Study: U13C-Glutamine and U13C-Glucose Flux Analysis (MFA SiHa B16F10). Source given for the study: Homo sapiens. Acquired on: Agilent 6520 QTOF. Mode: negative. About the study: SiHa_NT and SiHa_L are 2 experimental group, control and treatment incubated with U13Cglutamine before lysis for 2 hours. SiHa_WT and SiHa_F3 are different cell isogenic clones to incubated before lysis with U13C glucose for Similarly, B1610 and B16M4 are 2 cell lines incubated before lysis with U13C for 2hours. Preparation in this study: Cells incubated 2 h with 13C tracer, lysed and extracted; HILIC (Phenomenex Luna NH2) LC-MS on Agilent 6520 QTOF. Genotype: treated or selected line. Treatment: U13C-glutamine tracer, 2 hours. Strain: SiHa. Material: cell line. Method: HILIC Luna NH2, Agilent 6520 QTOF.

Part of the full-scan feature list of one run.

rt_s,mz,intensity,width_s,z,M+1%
228,343.169,1.4e3,4,-,-
228,744.503,1.0e3,31,-,-
228,851.564,1.0e3,16,-,-
229,267.233,2.9e3,19,1,26
229,737.507,1.9e3,28,-,-
229,277.073,1.5e3,18,-,-
229,334.145,1.2e3,39,-,-
229,819.531,1.1e3,11,-,-
229,341.120,9.9e2,6,-,-
230,465.155,1.5e3,10,-,-
230,786.509,1.2e3,17,-,-
231,467.315,3.0e3,23,1,45
231,271.228,2.2e3,25,-,-
231,170.080,1.1e3,16,-,-
231,351.127,1.0e3,18,-,-
232,437.307,2.6e3,23,-,-
232,259.245,1.9e3,20,-,-
232,219.047,1.4e3,9,-,-
233,228.065,1.3e3,42,-,-
233,286.105,1.0e3,13,-,-
234,686.475,3.2e3,31,-,-
234,277.120,1.2e3,7,-,-
234,242.221,1.1e3,21,-,-
235,251.201,2.5e3,20,1,28
235,876.572,1.0e3,55,-,-
236,687.497,1.5e3,18,-,-
236,131.194,1.2e3,20,-,-
236,298.991,1.2e3,20,-,-
236,349.202,1.0e3,22,-,-
237,433.281,2.9e3,25,1,32
237,463.094,2.1e3,104,-,-
237,226.019,1.6e3,14,-,-
237,826.561,1.6e3,49,-,-
237,850.559,1.4e3,34,1,73
237,398.121,1.4e3,58,-,-
238,763.544,3.2e3,7,-,-
238,477.306,1.6e3,22,-,-
238,298.242,1.3e3,23,-,-
239,549.178,2.6e3,73,1,20
239,465.164,1.7e3,6,1,50
239,170.079,1.6e3,56,-,-
239,226.072,1.5e3,31,-,-
239,205.052,1.3e3,80,-,-
239,225.188,1.3e3,8,-,-
239,407.155,1.1e3,38,-,-
239,218.037,1.1e3,8,-,-
239,472.202,1.0e3,17,-,-
240,316.116,1.9e3,33,-,-
240,816.550,1.4e3,42,1,58
240,847.612,1.3e3,17,1,73
240,143.105,1.2e3,29,-,-
240,559.189,1.0e3,29,-,-
240,352.219,1.0e3,7,-,-
241,120.038,3.1e3,71,-,-
241,734.531,2.3e3,38,1,55
241,555.270,1.8e3,27,-,-
241,343.220,1.2e3,10,-,-
241,866.567,1.1e3,40,-,-
242,114.029,2.6e3,56,-,-
242,935.637,1.8e3,33,1,65
242,277.134,1.4e3,27,-,-
242,309.100,1.1e3,18,-,-
243,815.563,2.0e3,33,-,-
243,400.127,1.3e3,11,-,-
243,447.131,1.0e3,7,-,-
243,499.376,1.0e3,23,-,-
244,343.164,1.7e3,41,-,-
244,218.041,1.1e3,6,-,-
245,284.039,2.0e3,36,-,-
245,307.084,2.0e3,26,-,-
245,712.491,1.7e3,28,1,62
245,699.556,1.1e3,29,-,-
245,358.132,1.1e3,8,-,-
245,873.615,1.0e3,8,-,-
246,372.138,2.4e3,39,-,-
246,698.555,1.9e3,27,1,53
246,284.165,1.8e3,45,-,-
246,249.077,1.3e3,41,-,-
246,144.038,9.7e2,44,-,-
247,509.288,2.8e3,22,-,-
247,289.058,1.7e3,35,-,-
247,855.504,1.7e3,25,-,-
247,818.630,1.2e3,12,-,-
247,841.554,1.1e3,26,-,-
247,536.248,9.9e2,19,-,-
247,896.580,9.8e2,17,-,-
248,219.044,1.6e3,28,-,-
248,827.569,1.2e3,35,-,-
248,277.066,1.2e3,12,-,-
248,936.648,9.7e2,15,-,-
249,225.186,1.9e3,20,-,-
249,355.050,1.4e3,25,-,-
249,60.018,1.0e3,57,-,-
249,893.565,1.0e3,24,-,-
250,356.170,2.7e3,48,-,-
250,213.185,2.1e3,31,-,-
250,867.545,1.4e3,29,1,60
250,131.194,1.3e3,16,-,-
250,388.186,1.1e3,32,-,-
250,558.182,1.0e3,25,-,-
250,842.553,1.0e3,26,-,-
251,299.258,3.3e3,23,-,-
251,183.078,1.4e3,12,-,-
252,90.029,2.5e3,42,-,-
252,802.561,2.0e3,46,1,53
253,449.278,2.0e3,18,-,-
253,247.060,1.7e3,52,-,-
253,427.129,1.2e3,48,-,-
253,286.109,1.1e3,13,-,-
254,87.010,2.1e3,54,-,-
254,136.016,1.8e3,18,-,-
254,290.043,1.5e3,22,-,-
254,360.008,9.9e2,21,-,-
254,856.509,9.9e2,26,-,-
255,805.490,2.9e3,23,-,-
255,95.014,2.8e3,86,-,-
255,151.044,2.5e3,14,-,-
255,843.542,1.8e3,22,1,63
256,277.018,2.9e3,20,-,-
256,482.292,1.9e3,29,-,-
256,897.567,1.6e3,20,-,-
256,895.570,1.6e3,18,-,-
256,270.212,1.5e3,6,-,-
256,357.135,1.4e3,8,-,-
256,143.102,1.3e3,6,-,-
256,810.514,1.0e3,6,-,-
257,152.042,1.2e3,77,-,-
258,623.415,3.4e3,22,1,43
258,297.236,2.5e3,30,-,-
258,819.525,1.7e3,26,1,53
258,355.120,1.6e3,21,-,-
258,483.286,1.0e3,15,-,-
258,311.310,1.0e3,7,-,-
259,536.180,1.8e3,25,-,-
259,806.493,1.5e3,23,-,-
259,163.059,1.4e3,31,-,-
260,162.049,1.8e3,55,-,-
260,421.226,1.2e3,15,-,-
260,388.182,1.1e3,9,-,-
261,424.201,2.7e3,22,-,-
261,899.567,2.1e3,35,-,-
261,169.070,1.6e3,32,-,-
261,874.565,1.6e3,6,-,-
261,243.069,1.4e3,14,-,-
262,298.991,1.1e3,13,-,-
263,289.060,1.6e3,19,-,-
263,309.168,1.4e3,32,-,-
264,821.528,2.6e3,21,1,53
264,146.081,1.5e3,67,-,-
264,57.035,1.0e3,54,-,-
265,244.138,2.6e3,29,-,-
265,777.551,1.8e3,63,-,-
265,900.569,1.3e3,34,1,63
267,225.080,1.6e3,13,-,-
267,270.151,1.4e3,53,-,-
267,318.108,1.1e3,11,-,-
269,185.154,1.9e3,34,-,-
270,329.147,1.1e3,8,-,-
270,298.987,1.0e3,15,-,-
271,568.494,1.6e3,16,1,47
271,357.147,1.5e3,13,-,-
271,479.174,1.5e3,63,-,-
271,286.108,1.3e3,22,-,-
271,173.958,1.2e3,35,-,-
272,210.075,2.0e3,41,-,-
272,166.051,1.5e3,31,-,-
272,177.039,1.1e3,9,-,-
273,290.040,2.7e3,41,-,-
273,848.582,1.4e3,4,-,-
274,388.182,1.4e3,20,-,-
274,235.179,1.2e3,12,-,-
274,151.056,1.2e3,13,-,-
275,271.226,2.6e3,40,-,-
275,444.405,1.8e3,23,-,-
275,871.565,1.4e3,15,1,55
276,226.064,1.1e3,8,-,-
276,214.052,1.0e3,11,-,-
277,256.129,1.2e3,14,-,-
278,389.308,1.8e3,20,-,-
278,789.531,1.2e3,46,-,-
278,875.573,1.1e3,13,-,-
279,243.072,1.4e3,20,-,-
279,156.064,1.4e3,42,-,-
279,601.233,1.1e3,54,-,-
279,138.055,1.1e3,46,-,-
281,169.074,1.1e3,14,-,-
282,138.019,1.7e3,20,-,-
282,332.128,1.1e3,51,-,-
284,388.175,1.3e3,9,-,-
284,216.041,1.1e3,17,-,-
285,319.115,1.8e3,5,-,-
286,272.104,1.9e3,46,-,-
286,389.307,1.6e3,36,-,-
286,216.037,1.3e3,9,-,-
287,254.127,1.2e3,29,-,-
288,235.182,1.5e3,16,-,-
289,319.110,2.8e3,25,-,-
289,286.100,1.4e3,53,-,-
289,297.241,1.0e3,5,-,-
290,793.544,1.9e3,43,-,-
290,897.625,1.4e3,34,1,52
290,828.572,1.1e3,38,1,55
290,222.025,1.0e3,15,-,-
290,169.070,1.0e3,18,-,-
290,283.184,9.7e2,15,-,-
291,118.076,2.8e3,69,-,-
291,258.075,1.4e3,33,-,-
291,332.119,1.1e3,16,-,-
292,333.113,1.5e3,15,-,-
293,875.593,1.3e3,10,-,-
293,173.956,1.1e3,13,-,-
293,115.076,1.0e3,31,-,-
293,343.156,1.0e3,12,-,-
294,848.614,2.4e3,27,-,-
294,594.509,2.4e3,20,-,-
294,304.136,1.4e3,27,-,-
294,201.040,1.3e3,20,-,-
296,338.037,2.1e3,19,-,-
296,922.636,1.7e3,35,1,69
296,896.619,1.6e3,31,-,-
296,821.555,1.3e3,41,-,-
296,841.575,1.1e3,51,-,-
297,286.104,1.3e3,13,-,-
297,794.544,1.0e3,45,-,-
298,158.126,2.9e3,38,-,-
298,150.049,2.1e3,8,-,-
298,766.525,1.8e3,56,-,-
298,534.488,1.6e3,24,-,-
298,343.150,1.1e3,6,-,-
299,311.140,2.3e3,7,-,-
299,299.083,1.1e3,12,-,-
300,287.103,1.5e3,36,-,-
300,182.069,1.1e3,8,-,-
301,382.093,1.1e3,30,-,-
301,899.588,1.1e3,15,-,-
301,868.578,1.0e3,39,1,82
302,342.150,3.0e3,35,-,-
302,849.556,2.7e3,29,-,-
302,239.023,2.6e3,6,-,-
302,338.036,2.5e3,30,-,-
303,921.634,2.8e3,35,-,-
303,895.617,2.6e3,35,-,-
303,265.150,2.1e3,17,-,-
303,334.138,1.5e3,12,-,-
304,738.507,1.9e3,38,-,-
304,93.035,1.8e3,62,-,-
304,290.044,1.4e3,19,-,-
304,185.116,9.9e2,20,-,-
305,866.585,3.2e3,58,1,51
305,330.114,2.0e3,15,-,-
305,146.030,1.3e3,8,-,-
306,235.180,1.7e3,67,-,-
306,689.493,1.4e3,41,-,-
306,934.628,1.4e3,25,-,-
306,146.076,1.2e3,14,-,-
306,115.073,9.9e2,22,-,-
307,914.586,2.1e3,48,-,-
307,332.109,1.2e3,13,-,-
307,291.098,1.1e3,12,-,-
307,961.647,1.1e3,34,-,-
308,385.153,1.8e3,12,-,-
308,850.562,1.8e3,14,1,47
308,284.267,1.6e3,30,-,-
309,311.137,1.6e3,8,-,-
309,152.042,1.0e3,12,-,-
310,289.059,1.5e3,52,-,-
310,372.109,1.3e3,23,-,-
310,739.510,1.2e3,36,-,-
310,173.114,1.1e3,14,-,-
310,506.184,1.0e3,52,-,-
311,177.041,1.9e3,110,-,-
311,159.098,1.5e3,30,-,-
311,876.578,1.2e3,42,-,-
311,466.168,1.1e3,13,-,-
312,688.491,3.1e3,36,-,-
312,330.109,2.4e3,47,-,-
312,265.148,2.3e3,34,-,-
312,377.148,1.3e3,26,-,-
312,377.054,1.2e3,25,-,-
312,352.130,1.1e3,6,-,-
313,429.158,2.3e3,34,1,35
313,335.108,2.3e3,44,-,-
313,407.157,2.2e3,84,-,-
313,142.066,1.7e3,39,-,-
313,241.079,1.5e3,38,-,-
313,301.096,1.1e3,14,-,-
314,422.177,2.3e3,51,-,-
314,875.573,2.3e3,36,-,-
314,256.097,1.0e3,15,-,-
315,960.643,1.8e3,30,-,-
315,499.292,1.7e3,31,-,-
315,716.517,1.6e3,19,-,-
315,247.049,1.5e3,11,-,-
315,294.114,1.2e3,10,-,-
315,483.172,1.1e3,33,-,-
315,199.168,1.0e3,46,-,-
315,357.137,1.0e3,26,-,-
316,352.080,1.3e3,9,-,-
318,415.155,2.0e3,41,1,36
318,331.267,1.7e3,36,-,-
318,850.575,1.5e3,8,-,-
318,172.105,1.4e3,35,-,-
318,103.055,1.3e3,44,-,-
318,377.142,1.3e3,21,-,-
318,298.143,1.3e3,10,-,-
319,891.586,2.7e3,54,1,49
319,246.074,2.6e3,51,-,-
319,216.036,1.6e3,54,-,-
319,152.041,1.5e3,49,-,-
319,319.112,1.4e3,11,-,-
319,173.116,1.1e3,14,-,-
320,283.113,1.8e3,45,-,-
320,334.148,1.7e3,20,-,-
320,325.177,1.2e3,51,-,-
320,613.238,1.2e3,30,-,-
321,239.023,3.2e3,9,-,-
321,461.188,2.6e3,42,1,27
321,374.121,1.7e3,34,-,-
321,185.120,1.2e3,12,-,-
321,301.101,1.1e3,12,-,-
321,364.187,1.1e3,42,-,-
322,399.113,2.5e3,53,1,30
322,716.514,1.5e3,22,-,-
324,225.065,3.2e3,53,-,-
324,350.094,1.8e3,13,-,-
324,372.108,1.4e3,18,-,-
325,778.557,1.4e3,16,-,-
325,850.590,1.3e3,36,-,-
325,382.092,1.1e3,22,-,-
326,792.546,2.2e3,24,-,-
326,205.079,1.4e3,6,-,-
327,117.019,1.5e3,59,-,-
327,294.112,1.3e3,10,-,-
328,125.023,2.8e3,128,-,-
328,351.034,2.5e3,17,-,-
328,388.169,1.7e3,64,-,-
328,261.055,1.4e3,31,-,-
328,188.033,1.1e3,43,-,-
329,777.567,1.4e3,12,-,-
329,247.043,1.1e3,10,-,-
329,398.122,9.8e2,27,-,-
330,241.037,1.5e3,8,-,-
331,150.042,3.0e3,56,-,-
331,282.036,1.6e3,50,-,-
331,243.080,1.4e3,27,-,-
331,301.094,1.2e3,15,-,-
332,332.112,1.5e3,24,-,-
332,230.046,1.1e3,56,-,-
334,159.100,1.5e3,33,-,-
334,174.954,1.0e3,12,-,-
335,159.097,1.5e3,9,-,-
335,331.266,1.4e3,28,-,-
336,360.119,3.2e3,57,-,-
336,173.956,1.6e3,37,-,-
337,319.108,1.1e3,10,-,-
337,432.145,1.1e3,16,-,-
338,298.989,1.2e3,31,-,-
338,845.582,1.1e3,72,-,-
339,294.115,1.7e3,42,-,-
340,350.090,2.4e3,28,-,-
341,261.058,2.0e3,39,-,-
341,220.116,1.1e3,57,-,-
342,241.071,1.8e3,8,-,-
342,341.113,1.2e3,30,-,-
342,127.112,1.1e3,43,-,-
342,216.039,1.1e3,14,-,-
343,740.522,2.3e3,84,1,52
344,239.214,1.1e3,18,-,-
346,465.174,2.5e3,9,-,-
346,146.081,1.5e3,86,-,-
347,141.017,3.0e3,82,-,-
347,844.580,1.9e3,81,-,-
347,289.058,1.6e3,30,-,-
348,157.085,1.2e3,23,-,-
349,272.101,1.3e3,84,-,-
349,546.130,1.1e3,26,-,-
350,241.074,1.4e3,5,-,-
350,172.107,1.1e3,17,-,-
350,173.106,1.0e3,8,-,-
351,436.158,3.3e3,49,-,-
351,222.015,1.5e3,36,-,-
355,777.579,1.9e3,63,-,-
357,319.099,1.3e3,7,-,-
357,779.564,1.2e3,57,-,-
357,182.054,1.0e3,29,-,-
357,466.174,1.0e3,35,-,-
358,806.565,1.6e3,31,-,-
358,241.071,1.5e3,11,-,-
358,827.598,1.0e3,45,-,-
359,432.143,2.1e3,12,-,-
359,805.580,2.0e3,54,-,-
359,662.228,1.5e3,45,1,61
359,235.180,1.4e3,35,-,-
359,302.103,1.2e3,47,-,-
360,211.078,2.1e3,8,-,-
360,185.122,1.2e3,7,-,-
360,377.086,1.2e3,23,-,-
361,778.563,2.3e3,68,-,-
361,826.592,1.8e3,53,-,-
361,129.089,1.2e3,28,-,-
